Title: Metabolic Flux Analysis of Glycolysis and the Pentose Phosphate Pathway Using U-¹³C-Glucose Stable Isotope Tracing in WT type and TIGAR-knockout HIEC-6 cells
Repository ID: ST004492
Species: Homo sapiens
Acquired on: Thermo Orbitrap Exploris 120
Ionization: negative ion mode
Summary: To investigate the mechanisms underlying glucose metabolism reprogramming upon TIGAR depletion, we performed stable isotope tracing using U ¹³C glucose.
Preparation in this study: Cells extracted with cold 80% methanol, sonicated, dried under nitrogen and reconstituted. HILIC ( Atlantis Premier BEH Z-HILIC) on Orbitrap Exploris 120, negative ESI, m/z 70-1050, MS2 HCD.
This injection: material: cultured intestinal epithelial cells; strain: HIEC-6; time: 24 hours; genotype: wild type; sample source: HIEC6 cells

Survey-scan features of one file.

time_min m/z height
2.80 190.0520 1.6e7
2.80 193.0620 1.3e7
2.80 80.9168 2.3e6
2.80 78.9189 2.3e6
2.81 89.0244 3.0e7
2.81 189.0556 4.2e6
2.82 92.0345 5.9e7
2.82 89.0244 2.8e7
2.83 89.0244 2.3e7
2.84 92.0345 3.8e7
2.85 92.0344 3.7e7
2.85 89.0244 1.9e7
2.91 116.9286 4.9e6
2.93 92.0345 7.5e6
2.93 89.0244 5.0e6
2.94 116.9286 4.6e6
2.98 116.9286 4.4e6
2.98 116.0717 2.3e6
3.00 116.0717 1.4e7
3.02 116.0717 2.8e7
3.02 116.9286 5.9e6
3.02 350.0893 3.4e6
3.03 244.9426 3.1e6
3.03 326.0450 2.2e6
3.05 194.9058 3.4e6
3.13 116.9286 5.2e6
3.13 134.8947 3.1e6
3.15 116.9286 8.8e6
3.18 235.9737 5.1e6
3.18 234.9758 3.5e6
3.21 114.0561 3.2e6
3.21 116.9286 4.8e6
3.22 114.0561 3.2e6
3.27 116.9286 6.9e6
3.28 180.0666 3.9e7
3.28 383.1224 7.6e6
3.28 194.9058 3.6e6
3.28 163.0401 2.9e6
3.28 454.0347 2.7e6
3.28 116.9286 7.3e6
3.28 217.9915 2.6e6
3.28 265.0442 2.4e6
3.32 116.9286 5.4e6
3.34 187.0919 5.1e6
3.34 181.0718 3.6e6
3.36 136.8916 3.5e6
3.36 163.8403 8.7e7
3.36 165.8373 8.6e7
3.36 164.8391 6.2e7
3.36 167.8344 2.8e7
3.36 136.8918 2.5e7
3.36 135.8948 8.5e6
3.36 132.9002 3.7e6
3.36 170.8332 3.3e6
3.36 137.8919 2.9e6
3.37 134.8947 3.7e7
3.37 168.8320 7.6e6
3.37 223.0686 3.3e6
3.37 202.0788 3.2e6
3.37 92.9280 2.8e6
3.37 217.0484 2.2e6
3.37 203.0866 2.1e6
3.42 128.0353 5.3e7
3.43 221.0529 4.0e7
3.43 223.0499 1.4e7
3.43 215.0328 1.0e7
3.44 129.0388 5.2e6
3.45 167.8344 7.8e6
3.45 99.9258 5.3e6
3.47 134.8948 3.9e7
3.47 99.9258 6.0e6
3.48 132.9002 2.5e6
3.48 134.8947 5.7e7
3.49 99.9258 5.4e6
3.49 137.8919 2.6e6
3.50 128.0353 2.3e8
3.50 217.0298 2.9e6
3.50 158.9391 2.6e6
3.50 202.0788 2.9e6
3.51 167.8344 1.4e7
3.51 166.8350 1.2e7
3.52 128.0353 2.1e8
3.52 165.8373 4.6e7
3.52 163.8403 4.5e7
3.52 162.8425 3.9e7
3.52 221.0529 3.0e7
3.52 167.8344 1.5e7
3.52 135.8948 8.6e6
3.52 166.8366 6.6e6
3.52 244.0939 3.5e6
3.52 220.0931 2.4e6
3.52 168.8320 6.1e6
3.52 99.9258 3.5e6
3.52 92.0345 2.7e6
3.53 110.8990 3.0e6
3.53 137.8918 2.8e6
3.53 116.9285 2.8e6
3.53 164.8394 3.5e7
3.53 136.8917 2.5e7
3.53 132.9002 4.5e6
3.53 158.9391 3.3e6
3.53 216.8538 2.1e6
3.54 163.8404 3.5e7
3.54 108.9020 5.7e6
3.54 221.0529 2.7e7
3.55 135.8948 8.8e6
3.55 116.9286 3.2e6
3.56 134.8947 8.0e7
3.56 108.9020 7.9e6
3.56 158.9391 4.0e6
3.57 134.8948 8.1e7
3.57 136.8917 2.6e7
3.57 135.8948 9.1e6
3.57 110.8990 5.5e6
3.57 223.0500 8.3e6
3.57 116.9286 5.7e6
3.57 158.9391 4.8e6
3.57 92.0345 3.5e6
3.59 89.0244 3.7e6
3.59 105.0379 2.2e6
3.59 128.0353 1.0e7
3.59 74.0239 4.5e6
3.60 156.9909 1.1e7
3.60 132.9464 2.8e6
3.60 352.9448 2.1e6
3.64 123.0484 2.1e6
3.65 105.0378 2.7e6
3.65 74.0239 6.0e6
3.65 89.0429 2.8e6
3.65 75.0088 2.2e6
3.66 221.0529 1.8e7
3.66 92.0345 1.1e7
3.66 379.1455 7.1e6
3.66 223.0500 6.2e6
3.66 185.0762 5.5e6
3.66 215.0329 4.9e6
3.66 89.0244 4.2e6
3.66 373.1254 4.1e6
3.66 74.0241 5.4e6
3.66 244.0939 3.7e6
3.68 92.0345 7.4e6
3.70 156.9909 7.3e6
3.70 105.0378 2.8e6
3.71 118.0412 7.0e6
3.71 89.0429 4.4e6
3.71 105.0378 3.8e6
3.71 123.0484 2.6e6
3.72 74.0239 8.2e6
3.72 92.0345 1.2e7
3.72 118.0412 6.8e6
3.76 148.0074 3.1e6
3.77 215.0334 5.7e6
3.80 116.9286 2.8e6
3.82 134.8947 8.4e6
3.86 136.8917 3.8e6
3.86 134.8947 1.2e7
3.87 163.8403 5.5e6
3.87 165.8373 5.3e6
3.88 365.9622 2.3e7
3.88 369.9561 2.9e6
3.89 568.0843 6.9e6
3.89 570.0808 2.6e6
3.89 770.2066 1.1e7
3.89 513.1460 1.1e7
3.90 134.8949 7.5e6
3.90 238.0912 4.8e6
3.91 237.0914 7.3e8
3.91 475.1901 3.0e7
3.91 337.0167 1.4e7
3.91 565.2296 1.3e7
3.91 202.0788 4.7e6
3.91 238.0883 3.5e6
3.91 327.1310 2.8e6
3.91 203.0866 3.4e6
3.92 128.0353 2.5e6
3.93 497.1721 1.3e7
3.93 769.2084 5.0e6
3.93 771.2065 4.5e6
3.93 158.9391 3.4e6
3.93 447.1758 3.3e6
3.93 209.0771 3.6e6
3.94 329.9857 3.1e6
3.95 165.8373 8.0e6
3.95 163.8403 7.8e6
3.95 167.8344 2.7e6
3.96 134.8947 1.6e7
3.96 136.8917 5.1e6
3.96 234.9758 4.0e6
3.96 158.9391 2.9e6
3.96 116.9286 6.5e6
3.97 141.0169 8.6e6
3.97 194.9059 6.1e6
3.97 158.9391 3.1e6
3.98 319.0946 1.0e7
3.98 235.9737 6.1e6
3.99 116.9725 8.9e6
3.99 198.9755 2.6e6
3.99 362.9817 7.2e6
3.99 280.9786 7.0e6
3.99 608.9910 6.3e6
3.99 444.9847 5.6e6
3.99 690.9938 5.6e6
3.99 772.9970 3.1e6
3.99 118.9695 2.5e6
3.99 480.9851 2.3e6
4.00 223.0200 1.4e8
4.00 116.9725 8.2e6
4.00 88.5607 4.2e6
4.00 528.9844 2.5e6
4.01 202.0788 1.6e7
4.01 526.9877 6.4e6
4.01 79.5606 2.3e6
4.01 469.0291 2.5e8
4.01 70.3376 1.3e7
4.01 961.5491 4.6e6
4.01 1002.5503 4.1e6
4.01 920.0457 3.6e6
4.01 692.9904 2.2e6
4.02 551.0322 3.0e8
4.02 633.0351 2.6e8
4.02 797.0415 8.7e7
4.02 961.0472 3.5e7
4.02 1043.0500 7.5e6
4.02 70.4491 2.3e6
4.02 141.0169 3.8e8
4.02 305.0231 3.1e8
4.02 223.0200 1.4e8
4.02 879.0443 5.2e7
4.02 717.0434 1.2e7
4.02 79.4492 1.2e7
4.02 88.5607 4.3e6
4.03 97.6723 2.4e6
4.03 920.5474 2.1e6
4.03 387.0261 3.0e8
4.03 1002.0487 7.6e6
4.03 201.0710 6.5e6
4.03 963.0525 3.3e6
4.04 715.0383 2.3e8
4.04 203.0866 1.1e7
4.04 307.0271 5.5e6
4.04 881.0496 4.0e6
4.04 79.5606 2.2e6
4.04 798.0449 2.1e7
4.04 635.0402 1.2e7
4.04 553.0371 1.1e7
4.04 141.0169 3.7e8
4.04 1043.5520 2.5e6
4.05 88.5607 4.2e6
4.05 225.0242 2.6e6
4.06 70.3376 1.2e7
4.06 962.0505 9.4e6
4.06 88.0404 7.3e6
4.06 636.0428 2.6e6
4.06 698.0280 2.4e6
4.06 387.0096 2.3e6
4.06 305.0121 2.2e6
4.06 206.0104 2.1e6
4.06 124.0074 7.0e6
4.06 908.0705 2.8e6
4.07 170.0435 9.6e6
4.07 416.0527 7.3e6
4.07 498.0556 5.9e6
4.07 1044.0536 2.4e6
4.07 141.0169 3.8e8
4.07 223.0200 1.4e8
4.07 580.0588 8.4e6
4.07 662.0619 8.1e6
4.07 744.0649 7.2e6
4.07 334.0497 6.5e6
4.07 826.0680 3.6e6
4.07 252.0466 2.9e6
4.08 306.0264 3.1e7
4.08 79.4492 9.3e6
4.09 143.0212 3.9e6
4.09 200.0538 2.4e6
4.10 224.0233 9.6e6
4.10 118.0510 8.5e6
4.12 364.0602 7.2e6
4.12 692.0723 6.6e6
4.13 118.0510 2.4e7
4.13 200.0540 1.9e7
4.13 528.0663 8.2e6
4.13 610.0692 7.9e6
4.13 774.0756 5.3e6
4.13 259.0911 4.4e6
4.13 282.0571 3.9e6
4.13 305.0123 2.1e6
4.13 141.0169 3.6e8
4.13 223.0200 1.3e8
4.13 446.0632 8.8e6
4.13 74.0247 3.2e6
4.13 656.9965 3.2e6
4.13 856.0780 2.7e6
4.14 141.0170 3.4e8
4.17 141.0169 3.7e8
4.17 224.0233 8.2e6
4.17 985.0083 4.2e6
4.18 903.0055 4.2e6
4.20 118.0510 7.2e6
4.22 141.0169 3.1e8
4.23 821.0026 3.7e6
4.26 142.0203 9.5e6
4.26 481.9827 6.6e6
4.26 738.9995 3.8e6
4.27 399.9796 2.3e6
4.29 118.0510 3.2e6
4.30 341.1088 3.7e6
4.31 164.0387 4.9e6
4.32 141.0169 1.3e8
4.35 142.0203 4.6e6
4.36 235.9736 6.3e6
4.36 164.0387 5.9e6
4.36 246.0417 5.5e6
4.42 234.9758 3.6e6
4.44 141.0169 4.6e7
4.45 74.0247 8.2e6
4.46 118.0510 3.6e6
4.46 145.0618 3.5e6
4.46 154.0622 2.2e6
4.46 156.0278 3.1e6
4.46 171.0387 2.7e6
4.47 74.0247 1.6e7
4.47 242.0759 1.2e7
4.47 128.0353 5.0e6
4.48 286.1021 6.9e6
4.48 230.0394 3.8e6
4.48 227.0650 5.5e6
4.48 154.0622 5.2e6
4.48 322.1133 2.3e6
4.49 313.1130 9.8e7
4.49 253.0864 1.3e7
4.49 116.9286 5.1e6
4.49 167.0438 2.1e6
4.49 74.0248 4.2e6
4.50 146.0652 1.0e7
4.50 154.0622 4.3e6
4.50 127.0513 4.5e7
4.50 202.0788 2.1e6
4.51 481.1640 4.0e6
4.51 100.9336 2.5e6
4.51 145.0619 2.0e8
4.51 127.0513 5.0e7
4.51 128.0353 1.3e7
4.51 109.0408 8.4e6
4.53 154.0622 4.0e6
4.54 116.9286 6.1e6
4.54 230.0394 3.2e6
4.56 116.9286 1.3e7
4.56 305.0231 2.1e6
4.57 141.0170 1.6e7
4.57 194.9058 7.0e6
4.57 116.9286 1.4e7
4.60 127.0513 4.5e6
4.60 154.0622 5.8e6
4.60 118.0510 3.7e6
4.61 242.0799 3.6e7
4.61 245.0899 9.7e6
4.61 316.1167 9.3e6
4.61 319.1268 2.5e6
4.62 131.0462 3.8e6
4.62 74.0247 1.1e7
4.63 104.0353 2.3e7
4.63 272.0864 3.9e6
4.63 74.0247 1.0e7
4.64 258.0707 3.5e6
4.65 74.0247 1.4e7
4.65 154.0622 2.3e6
4.65 231.0598 4.1e7
4.65 104.0353 4.2e7
4.66 104.0353 4.2e7
4.66 116.9286 1.1e7
4.69 74.0247 4.8e6
4.69 116.9286 1.7e7
4.70 116.9286 1.8e7
4.70 194.9058 1.3e7
4.70 195.9058 2.1e6
4.72 141.0169 9.6e6
4.73 179.0561 5.5e6
4.74 158.9391 4.0e6
4.74 217.0964 2.4e6
4.75 198.0884 3.8e7
4.75 455.1871 2.0e7
4.75 87.0563 2.2e6
4.76 172.1091 5.8e6
4.76 202.0788 2.4e6
4.76 491.1202 2.1e6
4.76 216.0989 3.4e8
4.76 378.1517 1.8e7
4.76 298.1020 3.8e6
4.77 316.0242 2.1e7
4.77 384.1719 1.8e7
4.77 154.0986 8.5e6
4.77 217.0963 4.1e6
4.77 199.0918 3.5e6
4.77 127.0513 3.2e6
4.77 180.0778 2.4e6
4.77 489.1249 5.1e6
4.77 456.1909 3.5e6
4.77 202.0788 3.2e6
4.77 203.0866 2.6e6
